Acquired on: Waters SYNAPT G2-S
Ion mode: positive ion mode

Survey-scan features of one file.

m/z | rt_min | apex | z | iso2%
296.903 | 0.37 | 4.3e2 | - | -
101.964 | 0.37 | 2.1e2 | - | -
173.983 | 0.43 | 4.6e2 | - | -
171.149 | 0.56 | 1.4e3 | - | -
125.071 | 0.71 | 1.6e3 | - | -
147.113 | 0.71 | 6.6e2 | - | -
173.092 | 0.77 | 1.7e3 | - | -
129.066 | 0.77 | 1.6e3 | - | -
313.086 | 0.77 | 1.6e3 | - | -
158.093 | 0.77 | 1.4e3 | - | -
126.055 | 0.85 | 1.8e3 | - | -
142.948 | 0.85 | 1.8e3 | - | -
217.068 | 0.85 | 7.1e2 | - | -
159.077 | 0.85 | 6.8e2 | - | -
248.111 | 0.91 | 1.2e3 | - | -
174.998 | 0.91 | 5.7e2 | - | -
135.056 | 0.99 | 1.4e3 | - | -
151.039 | 0.99 | 9.0e2 | - | -
154.086 | 0.99 | 8.8e2 | - | -
552.231 | 0.99 | 8.6e2 | - | -
128.070 | 1.05 | 1.6e3 | - | -
131.118 | 1.05 | 1.6e3 | - | -
227.139 | 1.05 | 1.4e3 | - | -
389.043 | 1.05 | 1.4e3 | - | -
172.097 | 1.05 | 1.4e3 | - | -
148.061 | 1.05 | 1.3e3 | - | -
162.077 | 1.05 | 5.4e2 | - | -
241.093 | 1.11 | 1.6e3 | - | -
177.066 | 1.11 | 1.5e3 | - | -
310.101 | 1.11 | 1.3e3 | - | -
230.011 | 1.11 | 1.3e3 | - | -
298.056 | 1.11 | 8.8e2 | - | -
215.050 | 1.11 | 8.8e2 | - | -
175.120 | 1.11 | 7.9e2 | - | -
288.086 | 1.11 | 7.1e2 | - | -
395.143 | 1.11 | 5.4e2 | - | -
177.054 | 1.11 | 4.7e2 | - | -
169.048 | 1.19 | 1.8e3 | - | -
366.176 | 1.19 | 1.5e3 | - | -
112.050 | 1.19 | 1.3e3 | - | -
